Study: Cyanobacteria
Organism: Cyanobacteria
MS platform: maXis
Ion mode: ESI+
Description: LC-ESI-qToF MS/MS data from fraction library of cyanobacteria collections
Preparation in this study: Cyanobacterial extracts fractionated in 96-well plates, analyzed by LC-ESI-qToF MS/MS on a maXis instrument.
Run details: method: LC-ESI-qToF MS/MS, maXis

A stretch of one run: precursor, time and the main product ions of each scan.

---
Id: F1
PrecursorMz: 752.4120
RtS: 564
mz: [184.0793,185.0408,191.1366,224.0977,309.2409,331.0998,428.1418,653.3117,653.3865,693.3381,694.3785,695.3487,699.9816,709.2267,709.3774,710.3815,711.3829,712.3773,713.3032,713.4360,750.3939,752.4232]
intensity: [75,103,69,68,78,68,73,82,130,86,75,65,67,73,999,582,639,435,82,69,79,111]

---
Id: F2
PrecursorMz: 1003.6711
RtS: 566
mz: [161.0159,185.0095,226.9608,232.9550,242.9180,361.2046,380.9549,394.1819,394.7906,405.2473,430.9100,449.3178,469.2825,479.0638,507.3607,562.2589,576.3369,645.5177,726.2415,880.6339,1001.7400,1003.6649]
intensity: [67,70,64,73,75,69,70,70,64,97,109,69,67,70,72,75,70,72,64,65,78,999]

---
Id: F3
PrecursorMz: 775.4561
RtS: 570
mz: [218.1021,284.2128,289.1732,302.2461,314.8483,316.1138,331.1250,358.1429,368.2040,390.1808,408.1244,411.7793,429.1656,432.1882,457.2066,466.5309,587.3631,596.2085,638.3815,771.4847,772.5004,775.4460]
intensity: [80,90,97,83,97,83,78,80,85,78,80,78,114,147,78,107,78,86,92,97,149,999]

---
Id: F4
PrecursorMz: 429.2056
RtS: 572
mz: [116.0505,146.0800,147.1162,158.9632,166.0883,172.1147,211.2007,218.1015,219.1068,220.0958,226.9506,231.1661,253.1971,256.0826,261.0219,278.2622,357.1835,383.2162,409.3540,426.2950,427.3156,429.2002]
intensity: [41,43,41,75,40,101,42,518,62,70,442,40,47,40,39,41,43,58,60,40,53,999]

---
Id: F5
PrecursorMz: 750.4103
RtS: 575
mz: [114.1298,265.2141,310.2346,320.2360,339.9662,346.2498,408.2378,515.7844,653.3134,654.3056,693.3580,694.3528,709.3781,710.3832,711.3788,712.3856,713.3783,729.5156,730.5240,747.5377,748.5499,750.4080]
intensity: [39,70,83,41,39,43,55,39,46,47,71,40,999,334,372,133,49,42,44,105,61,62]

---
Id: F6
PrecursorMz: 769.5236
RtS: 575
mz: [177.1337,226.9500,263.1389,290.8515,313.2668,314.2729,362.9215,430.9110,465.2602,498.8997,523.3376,545.2851,594.4674,615.7868,636.4907,654.4958,655.4940,665.4764,666.4009,721.2516,767.4469,769.5159]
intensity: [76,215,76,91,109,82,141,92,96,101,92,77,81,82,130,99,82,76,77,76,94,999]

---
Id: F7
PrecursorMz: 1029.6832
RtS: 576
mz: [158.9642,205.0823,250.1317,278.2226,304.2152,345.0306,367.2096,405.3316,424.3089,466.3512,554.2588,566.2997,661.5188,720.3539,811.8787,845.4210,982.4080,982.4517,983.4099,1026.7428,1027.6636,1029.6721]
intensity: [145,84,75,74,82,75,82,80,72,84,84,77,79,74,74,108,178,74,116,113,77,999]

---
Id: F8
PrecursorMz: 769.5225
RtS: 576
mz: [174.0847,226.9480,362.9239,385.2277,455.1495,498.8920,498.9330,505.3880,561.4500,566.8862,594.4678,618.4673,634.8807,636.4836,637.3934,654.4880,765.5092,765.5595,766.5235,767.3912,767.4747,769.5154]
intensity: [39,121,68,67,41,133,39,53,38,124,64,49,105,115,42,68,64,43,51,56,49,999]

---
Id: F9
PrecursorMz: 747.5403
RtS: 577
mz: [117.0912,142.0502,158.9816,226.9549,239.1835,242.0715,264.2406,292.2249,310.2348,313.2707,346.2567,426.2429,511.1971,693.3528,709.3782,709.4700,710.3837,711.3787,717.9458,727.5472,730.5190,747.5326]
intensity: [47,57,49,57,66,50,47,60,46,65,49,88,46,133,999,47,393,389,49,50,75,319]

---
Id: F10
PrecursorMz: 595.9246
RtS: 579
mz: [91.0564,133.0876,139.0420,184.8930,198.9551,266.1172,313.2727,325.1623,333.3672,430.9263,437.3414,461.7590,525.2830,525.8259,526.8350,529.3322,562.8706,585.7729,587.4199,592.9140,594.2728,595.9201]
intensity: [219,224,341,289,229,350,261,238,280,238,210,215,378,243,285,210,219,355,243,322,289,999]

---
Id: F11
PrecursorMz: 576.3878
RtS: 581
mz: [123.0774,166.0728,174.9418,226.9550,285.2372,288.9297,314.2413,342.2962,379.1425,407.1963,430.8971,439.2661,565.4037,566.3983,569.4622,573.3230,573.4193,573.8405,573.8972,574.3526,574.4186,576.3816]
intensity: [76,76,84,74,81,66,104,107,76,68,74,78,84,152,73,78,78,81,184,81,174,999]

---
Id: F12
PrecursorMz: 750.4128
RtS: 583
mz: [158.9715,224.1066,225.1297,258.2477,266.0131,313.2668,315.0531,331.2277,447.3281,484.1732,494.1298,586.4470,587.4639,653.3306,693.3480,694.3521,709.3795,710.3824,711.3780,712.3817,713.3938,746.8437]
intensity: [33,33,35,33,35,51,38,51,37,34,35,39,70,47,98,40,999,577,445,165,68,36]

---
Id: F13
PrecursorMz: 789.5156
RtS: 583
mz: [97.0310,157.0426,193.0730,407.3166,413.1374,441.3056,497.3071,498.3081,533.2747,534.2701,535.2688,581.2725,585.5220,589.4438,615.0499,617.2731,626.3899,709.3686,782.0108,786.4669,787.4174,789.5074]
intensity: [116,102,102,102,104,106,216,146,161,110,114,112,114,102,99,106,119,133,99,159,144,999]

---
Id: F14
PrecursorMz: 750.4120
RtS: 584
mz: [257.1920,258.1937,273.1896,313.2737,379.9261,569.4597,585.4504,586.4513,587.4672,588.4662,693.3552,695.3512,709.3798,710.3823,711.3799,711.4617,712.3813,713.3908,747.5070,747.5914,748.4211,750.4050]
intensity: [28,28,27,71,23,28,26,35,41,23,39,26,999,497,421,34,223,34,68,25,36,40]

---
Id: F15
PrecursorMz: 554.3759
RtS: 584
mz: [99.1164,144.0761,157.1302,262.1003,271.2686,311.2289,320.6705,350.9484,362.9352,397.2343,402.7591,411.0735,441.2628,502.3847,515.9108,529.5020,545.0758,551.2639,551.3437,551.9061,552.3500,554.3710]
intensity: [70,98,90,89,68,67,87,73,73,73,95,71,82,67,71,73,70,70,152,90,82,999]

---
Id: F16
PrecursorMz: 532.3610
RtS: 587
mz: [166.0859,219.0971,226.9525,256.0524,302.1948,329.2740,377.7067,395.7286,397.2265,455.3540,477.8407,484.2793,502.7597,521.3635,521.8618,529.3126,529.3770,529.8799,530.2031,530.2698,530.3804,532.3559]
intensity: [104,84,110,88,122,86,94,98,86,92,96,94,96,98,108,152,124,156,100,108,94,999]

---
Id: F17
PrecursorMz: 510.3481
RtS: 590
mz: [106.0761,142.9397,188.1000,226.9366,256.2590,279.0726,288.9195,301.2712,333.1803,333.2325,342.1908,373.2054,441.2733,441.8769,499.3463,499.8476,500.3609,507.3147,507.7828,508.3376,508.5790,510.3435]
intensity: [87,160,87,97,79,81,89,87,107,103,121,87,97,79,97,83,194,140,113,136,420,999]

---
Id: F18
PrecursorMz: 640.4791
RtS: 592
mz: [199.0223,226.9519,331.1539,343.1803,350.0276,353.2296,358.2258,362.9157,363.1774,369.0915,490.2355,504.9343,515.3405,522.2354,575.8535,578.4784,594.4118,596.3786,599.2302,637.3953,638.5876,640.4763]
intensity: [94,98,83,104,98,260,94,168,94,89,87,87,98,87,96,126,96,85,85,85,115,999]

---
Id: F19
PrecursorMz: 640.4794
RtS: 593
mz: [226.9432,227.1291,227.2011,279.2358,297.1713,325.2556,325.3131,338.2434,368.2689,371.1634,551.3618,562.4411,564.8083,565.3429,570.3083,577.2399,578.4551,597.4052,631.4351,637.3768,638.4724,640.4752]
intensity: [79,40,47,54,40,40,47,47,44,40,44,57,45,43,51,45,66,44,43,53,67,999]

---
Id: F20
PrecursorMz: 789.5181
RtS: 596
mz: [131.0882,172.1206,184.0694,226.9511,242.9283,258.9933,261.0793,297.3080,313.2717,381.1599,429.8026,447.9088,497.3065,498.3144,536.0515,539.3004,570.8778,695.1922,709.3724,785.4999,787.4935,789.5068]
intensity: [82,89,127,89,100,98,118,102,113,98,91,84,127,96,87,127,84,93,120,98,524,999]

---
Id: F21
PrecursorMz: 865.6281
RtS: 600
mz: [226.9523,227.1232,297.1816,354.2183,355.2416,367.2857,390.8500,392.2835,478.3192,513.3868,607.3015,609.4433,613.2604,627.2828,655.2780,660.7953,661.8154,755.3777,767.3493,835.4700,863.5216,865.6207]
intensity: [119,77,82,86,77,76,82,84,81,81,72,94,76,72,79,104,79,77,87,106,111,999]

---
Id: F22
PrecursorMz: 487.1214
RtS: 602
mz: [109.8480,116.0560,118.0537,127.8726,171.9590,172.1148,173.1193,175.1149,210.1203,218.1067,226.9516,232.1293,277.2657,279.3255,344.1953,426.5169,439.1358,441.1252,483.3332,485.1220,485.2932,485.3939]
intensity: [46,92,63,57,54,999,200,89,54,57,44,50,43,47,43,47,104,183,51,46,117,64]

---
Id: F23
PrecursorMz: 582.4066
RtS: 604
mz: [143.0887,174.9392,270.9767,285.1600,342.1454,362.9258,379.9258,388.8574,401.7888,417.7988,467.0730,495.7463,512.2507,516.0098,536.3841,553.3776,571.9205,580.3149,580.3655,580.5247,580.6829,582.4012]
intensity: [85,86,90,77,76,81,83,104,76,74,74,79,74,79,100,83,74,127,102,77,92,999]

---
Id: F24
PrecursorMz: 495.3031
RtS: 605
mz: [158.9744,188.0513,193.0237,220.9453,226.9530,230.1569,243.1184,266.1015,337.8195,362.9221,397.2546,413.2514,414.2734,425.1952,451.2568,463.2836,463.7635,480.4899,482.3676,486.2131,493.2623,495.3008]
intensity: [32,26,32,28,52,22,23,23,32,30,31,25,48,22,30,26,27,25,34,24,31,999]

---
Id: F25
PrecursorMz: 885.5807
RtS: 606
mz: [226.9512,301.1413,362.9205,410.4734,411.4646,413.2655,414.2690,415.2727,454.2953,478.1848,492.5461,494.5650,495.3005,496.3019,497.3087,566.8828,572.2453,882.4853,883.5626,883.6067,885.5816]
intensity: [41,25,23,30,27,416,93,47,30,22,25,40,999,367,42,27,21,22,20,23,108]

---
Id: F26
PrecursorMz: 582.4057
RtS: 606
mz: [111.0809,158.9639,173.1593,209.1582,238.9164,240.9213,261.1895,299.9503,306.8977,413.2639,464.7841,473.8123,490.2589,536.7124,546.3317,548.8560,551.8347,573.3837,574.4517,579.9272,580.4429,582.4039]
intensity: [61,55,62,58,66,63,57,58,87,58,58,61,55,62,62,72,57,58,69,68,61,999]

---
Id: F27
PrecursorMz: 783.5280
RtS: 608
mz: [177.1205,182.0545,185.0450,226.9537,301.0916,302.0907,357.1575,362.9222,373.1092,374.1113,377.2707,385.1859,469.2688,497.3100,569.3273,570.3466,612.3721,625.3745,710.4518,779.5438,781.5208,783.5240]
intensity: [30,30,45,87,62,32,35,32,55,45,30,46,30,78,63,39,35,39,33,48,31,999]

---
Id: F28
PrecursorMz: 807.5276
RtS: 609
mz: [135.0858,201.0353,244.0936,301.0892,315.1106,332.0751,433.3346,447.7921,497.3054,569.3268,597.3493,623.3712,667.4000,669.5231,719.4359,720.4333,738.4785,789.5154,790.5287,805.4947,805.5430,807.5187]
intensity: [93,123,73,89,117,77,76,79,256,74,97,97,90,84,336,296,81,120,116,141,136,999]

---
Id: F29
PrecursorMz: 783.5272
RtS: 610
mz: [185.0439,243.0855,301.0907,373.1055,378.2689,385.1829,388.1200,401.1393,415.1592,433.3322,457.2041,459.2179,497.3066,541.3005,569.3327,571.3228,583.3409,611.3741,641.3842,765.5111,766.5233,783.5215]
intensity: [128,74,161,222,82,193,72,107,77,97,98,82,207,90,115,74,160,101,88,197,92,999]

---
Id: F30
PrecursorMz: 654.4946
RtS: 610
mz: [121.1093,158.0770,187.0670,226.9500,283.2644,345.0377,354.2181,370.2206,386.2426,406.8552,491.3779,491.4265,515.9421,587.3298,589.4879,593.4919,636.4756,651.3209,651.4053,652.3291,652.4308,654.4893]
intensity: [40,53,34,50,37,34,34,36,36,35,37,37,34,33,33,43,66,80,39,38,37,999]

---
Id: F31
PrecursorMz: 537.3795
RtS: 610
mz: [142.9340,169.9761,184.8975,271.3242,281.0479,284.2981,299.2436,311.2919,312.2759,313.2649,317.2581,349.6891,355.2790,408.8045,424.3249,427.2818,477.2357,489.2758,495.2796,534.6616,535.3282,537.3746]
intensity: [71,82,114,75,77,80,71,65,95,82,87,70,88,66,77,78,70,68,75,75,153,999]

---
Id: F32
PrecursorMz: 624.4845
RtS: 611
mz: [97.0289,159.1169,277.0645,278.2949,284.8202,298.3005,311.2984,339.3564,347.0844,356.9045,467.3729,516.7280,541.4979,585.3433,593.2473,614.2846,621.3984,621.4617,622.3610,622.4182,622.4681,624.4799]
intensity: [41,30,39,35,33,31,38,33,32,32,31,36,35,31,49,48,31,33,31,40,62,999]

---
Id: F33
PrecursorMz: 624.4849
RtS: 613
mz: [158.9641,207.1365,288.9198,310.8883,315.1489,352.2395,379.2281,420.8801,425.1659,435.8112,467.3711,490.3551,539.8701,578.4046,591.8679,592.3860,606.6128,612.4031,621.4381,622.4547,622.6898,624.4811]
intensity: [20,21,21,22,20,26,20,27,20,20,25,20,20,20,20,20,20,23,23,28,27,999]

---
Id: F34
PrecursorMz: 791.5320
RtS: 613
mz: [145.0500,184.9066,187.1161,226.9511,294.9474,313.2732,318.2125,359.2138,423.1984,455.3197,497.3047,499.3262,515.8925,533.3465,535.2797,536.2798,538.2297,610.9067,678.3007,711.4764,789.4662,791.5282]
intensity: [115,106,99,99,108,108,115,95,117,103,158,124,99,97,272,103,115,106,101,99,135,999]

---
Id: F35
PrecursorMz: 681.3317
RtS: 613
mz: [177.1177,226.9492,303.1017,372.1917,386.2599,418.2588,453.4318,467.2195,474.9300,479.2446,480.2274,551.2497,576.2793,579.2886,580.2324,580.3019,607.2810,608.2950,617.8525,677.4249,678.4771,681.3257]
intensity: [92,99,92,99,90,104,109,88,111,118,130,115,97,111,95,210,266,97,95,100,104,999]

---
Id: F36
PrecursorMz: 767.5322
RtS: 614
mz: [93.0691,123.0820,226.9484,228.1321,252.8743,285.1602,313.2754,362.9203,425.9008,430.9154,441.2333,446.1760,469.2761,497.3029,566.8853,567.1616,602.2846,634.8724,652.7076,763.4758,765.5012,767.5266]
intensity: [95,95,168,101,95,97,202,127,129,121,95,99,111,101,182,99,99,109,103,105,121,999]

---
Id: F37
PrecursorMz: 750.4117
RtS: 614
mz: [320.8668,476.7885,517.3405,545.8849,589.4832,653.3169,688.9061,693.3513,694.3621,695.3484,709.3812,710.3834,711.3769,711.4594,712.3836,712.4815,714.4955,747.8391,750.4105]
intensity: [24,20,21,21,39,28,20,44,24,51,999,428,545,35,294,28,22,20,39]

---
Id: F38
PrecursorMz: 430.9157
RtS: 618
mz: [121.0636,144.1720,147.1190,158.9629,171.1176,184.8827,226.9511,227.9603,235.0928,244.1344,311.2877,318.8881,369.2305,378.7950,410.9492,415.2512,423.1707,425.1669,427.2912,428.2815,429.1683,429.3167]
intensity: [56,49,50,208,49,69,999,88,53,54,54,50,54,52,51,98,58,53,49,90,49,227]

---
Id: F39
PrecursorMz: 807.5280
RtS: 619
mz: [226.9490,265.1703,313.2732,345.8924,362.9255,430.9033,475.3320,497.3101,498.3180,513.2651,523.4832,569.3322,634.8648,651.4119,679.4006,680.4055,681.4070,788.8560,789.5175,790.5248,805.5348,807.5219]
intensity: [94,48,42,47,81,55,45,61,57,79,41,56,44,48,283,129,51,49,80,47,51,999]

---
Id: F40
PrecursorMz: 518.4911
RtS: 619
mz: [142.0527,184.8904,238.0770,270.3188,303.2231,350.3000,375.2776,379.1895,386.8509,388.8577,420.8803,451.1506,453.9068,482.8087,485.2870,485.3177,486.2960,503.2863,515.3567,515.6848,516.5484,518.4861]
intensity: [209,235,246,314,235,214,246,293,235,214,214,319,246,293,225,241,230,298,272,230,277,999]

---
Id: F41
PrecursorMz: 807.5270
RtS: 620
mz: [226.9564,265.9580,313.2754,315.1026,316.1139,343.1342,423.1530,430.9113,437.3245,497.3138,498.3113,537.9170,563.4542,569.3311,570.3296,590.4833,598.3669,702.8701,789.4975,790.5159,804.5659,807.5187]
intensity: [83,53,113,55,62,88,48,69,54,130,55,45,47,107,68,64,58,47,86,67,85,999]

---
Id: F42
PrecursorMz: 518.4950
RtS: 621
mz: [143.0220,154.1258,168.0845,175.1103,226.9610,238.0660,238.9127,243.9440,254.8751,270.3144,271.1601,379.9179,417.3391,435.2003,485.2996,486.0452,502.8505,515.3452,515.4492,516.3589,516.5071,518.4891]
intensity: [213,250,191,209,209,245,195,204,195,200,218,236,200,204,195,200,191,377,191,295,459,999]

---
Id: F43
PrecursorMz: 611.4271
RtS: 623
mz: [158.9742,185.1312,189.8730,271.9145,322.1831,335.2229,339.2798,345.1373,404.9091,417.2903,463.7368,483.7751,531.2155,543.9281,565.6028,576.3649,608.5021,609.0873,609.3029,609.3687,609.4418,611.4219]
intensity: [58,76,53,77,76,67,69,66,86,68,60,53,53,58,56,73,108,68,81,96,69,999]

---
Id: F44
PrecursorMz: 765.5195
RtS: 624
mz: [215.1496,222.0853,226.9497,281.0678,288.1792,309.2305,314.2801,329.1579,362.9254,366.8849,430.9124,466.5010,469.2740,497.3095,498.8985,509.2693,523.6334,525.3192,729.4569,761.5683,762.3893,765.5113]
intensity: [114,110,364,100,114,114,127,118,208,106,149,116,143,114,139,112,106,106,118,112,102,999]

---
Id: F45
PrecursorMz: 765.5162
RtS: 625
mz: [108.0819,226.9493,229.1426,257.2568,275.8929,287.1626,291.1907,323.0440,334.0754,345.1996,433.2006,475.3279,479.9820,486.4613,498.8954,507.4143,513.3989,587.4587,610.3740,748.5101,763.5109,765.5078]
intensity: [108,572,207,104,108,99,155,132,117,121,101,104,110,119,168,106,117,110,145,101,125,999]

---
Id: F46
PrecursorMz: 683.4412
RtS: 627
mz: [163.0777,199.1260,310.3194,334.1100,354.2025,362.9305,367.6663,369.2441,392.2234,450.2326,556.2503,566.9044,612.2540,613.3367,648.8475,664.6276,679.4131,680.0107,680.4432,680.4985,681.4167,683.4326]
intensity: [117,95,104,108,108,113,106,95,126,108,106,104,95,175,95,99,95,110,113,146,113,999]

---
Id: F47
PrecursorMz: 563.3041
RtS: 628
mz: [158.9632,226.9527,294.9424,362.9270,430.9133,433.2284,434.1886,435.2560,436.2459,447.2163,447.2614,461.2347,462.2837,506.2272,507.2833,534.2648,535.2914,536.3083,560.4089,561.3190,561.3988,563.3023]
intensity: [90,172,80,81,249,87,71,122,66,83,78,201,80,95,75,66,220,98,98,147,94,999]

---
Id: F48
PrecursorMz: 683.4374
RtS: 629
mz: [180.1475,202.1146,219.0970,271.1211,272.1675,300.0155,442.8696,479.0943,501.3459,556.2470,595.2428,613.3484,615.3323,621.4445,664.4395,665.4608,666.5548,680.4596,680.5237,681.4346,681.5028,683.4386]
intensity: [95,95,99,110,97,114,95,93,103,99,91,110,91,95,93,93,95,120,116,95,125,999]

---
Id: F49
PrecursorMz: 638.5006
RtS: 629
mz: [149.0004,158.9642,221.1138,226.9478,283.2646,288.9301,291.2385,294.9372,308.2481,352.2471,361.9767,362.9237,392.2560,430.9143,442.8780,503.7239,569.2818,570.3134,593.5009,635.4847,636.9050,638.4966]
intensity: [17,20,13,45,26,14,15,13,12,13,13,24,15,19,15,15,15,13,14,13,14,999]

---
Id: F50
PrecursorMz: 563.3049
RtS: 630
mz: [109.1026,226.9509,294.9378,310.9060,362.9258,394.2293,436.2578,440.2391,447.2124,461.1437,461.2308,462.2377,467.2498,474.2018,476.2366,534.2597,535.2690,535.2999,536.2982,549.3497,561.3998,563.3016]
intensity: [48,90,139,48,103,47,57,50,67,42,125,42,51,42,43,90,144,159,70,43,102,999]

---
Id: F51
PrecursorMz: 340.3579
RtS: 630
mz: [99.0887,108.0801,111.0822,135.0025,142.1191,201.0380,214.2137,270.3227,321.3195,322.3085,340.3557]
intensity: [48,52,51,45,47,45,41,43,50,39,999]

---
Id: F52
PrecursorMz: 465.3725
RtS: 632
mz: [142.9411,158.9615,193.0122,201.1225,201.9701,226.9460,244.9678,356.8035,374.1522,391.1920,397.2339,397.3132,419.3156,421.3862,432.3692,433.2345,450.2079,463.2787,463.3139,463.4078,463.7770,465.3701]
intensity: [52,53,74,47,48,61,50,41,61,44,43,55,56,52,40,53,44,143,136,46,210,999]

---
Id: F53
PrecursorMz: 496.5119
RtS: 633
mz: [158.9632,173.0990,190.0845,199.7899,226.9499,227.9608,254.2879,284.1697,294.9403,323.1523,362.9293,382.8257,423.1822,438.2370,441.3590,453.7804,461.8278,467.2928,493.2153,494.2634,494.5687,496.5083]
intensity: [441,114,94,117,999,94,117,105,133,96,313,101,103,103,107,217,101,112,105,98,434,199]

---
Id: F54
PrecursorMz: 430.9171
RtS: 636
mz: [48.0024,156.9857,158.9632,159.9697,172.9866,177.1236,190.1313,195.0003,226.9522,227.9556,294.9391,313.3078,318.8808,346.1335,362.9180,400.2074,413.3732,415.2511,428.2268,429.2997,429.3246,430.9147]
intensity: [38,39,70,59,49,43,48,44,999,58,40,44,42,38,39,40,39,45,61,80,115,41]

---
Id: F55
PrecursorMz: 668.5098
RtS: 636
mz: [158.9593,185.0910,200.8633,226.9543,243.9446,249.1571,257.1047,287.1841,331.2092,344.8572,346.7855,350.2259,366.2952,367.2862,383.2644,400.2615,410.2391,446.3869,465.2220,532.8602,595.4960,668.5071]
intensity: [53,51,60,194,52,52,66,54,55,55,51,55,53,55,52,82,51,54,53,52,52,999]

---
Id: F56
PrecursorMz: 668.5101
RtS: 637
mz: [90.9749,129.9881,148.0014,157.1005,174.0851,226.9493,227.0876,331.2238,340.3483,348.2250,362.9314,385.2404,401.3351,430.9163,557.4125,638.4186,642.9777,647.7657,650.4902,664.5701,666.6843,668.5048]
intensity: [61,50,49,49,80,215,56,50,48,53,69,49,53,66,50,55,51,65,53,62,52,999]

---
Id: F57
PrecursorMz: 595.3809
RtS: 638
mz: [142.9367,173.0768,185.8879,212.2378,226.1468,226.9498,252.8696,336.2667,359.2711,379.2478,388.8426,466.3303,519.3661,525.2920,526.3109,547.2673,550.4000,566.4496,576.5049,592.3639,593.4333,595.3789]
intensity: [93,143,95,103,107,175,190,93,126,148,124,97,101,169,95,93,93,103,122,93,656,999]

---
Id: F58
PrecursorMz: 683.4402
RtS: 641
mz: [162.0829,165.0201,175.0889,186.8898,233.1883,306.8981,329.2549,388.1427,405.2342,420.2546,487.2386,505.3184,535.3510,549.3062,549.6981,575.2654,599.3123,615.3405,617.4305,679.9224,680.3324,683.4332]
intensity: [75,82,71,82,86,119,79,88,75,80,73,77,90,99,80,121,73,82,110,84,86,999]

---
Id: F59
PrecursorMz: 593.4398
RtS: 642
mz: [155.0908,162.0898,164.9173,173.0765,184.8917,198.0508,226.9524,267.1165,309.1670,366.2408,379.2421,388.8425,449.3277,450.3322,456.8311,480.3443,511.2867,525.2910,590.3936,590.4504,591.4231,593.4318]
intensity: [33,38,35,47,36,36,61,42,59,39,38,64,51,55,52,33,31,78,33,47,80,999]

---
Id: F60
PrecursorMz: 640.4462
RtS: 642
mz: [158.9638,194.1196,226.9528,283.2592,303.0145,303.1877,356.1680,366.2215,369.2327,372.2063,386.2200,401.9477,413.2503,416.2261,441.3160,484.2736,571.3248,591.2954,606.9177,638.5005,638.6664,640.4437]
intensity: [165,126,204,102,121,102,112,102,216,104,107,133,116,138,119,104,145,119,114,204,102,999]

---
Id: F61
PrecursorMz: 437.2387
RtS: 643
mz: [143.1220,150.0297,162.1922,179.1072,180.1100,184.8890,185.8899,227.1980,252.8767,269.0733,320.8617,320.9127,371.1725,388.8652,393.1194,406.7267,434.1962,434.2770,435.2212,435.3540,437.2336]
intensity: [104,115,101,148,112,211,110,129,118,115,233,126,68,145,112,115,104,186,104,112,999]

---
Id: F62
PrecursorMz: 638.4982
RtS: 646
mz: [125.0194,158.9592,184.0741,188.0485,214.1526,226.9496,226.9734,228.0210,272.1972,294.9354,301.1710,301.2137,397.7225,412.1800,430.9188,436.9465,444.2950,523.4196,548.7343,556.4960,635.4172,638.4991]
intensity: [138,172,127,138,152,346,127,132,118,124,146,127,121,127,262,129,127,172,144,129,163,999]

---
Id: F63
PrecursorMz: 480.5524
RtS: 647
mz: [184.8851,228.2074,228.2735,242.2842,302.2328,312.8392,315.1562,395.4673,411.2472,415.2485,439.1333,440.5400,441.2990,442.3041,465.3375,476.9058,477.2449,477.2999,478.3183,478.3760,480.5505]
intensity: [56,44,57,52,48,54,58,45,53,57,52,44,481,97,48,45,48,101,37,44,999]
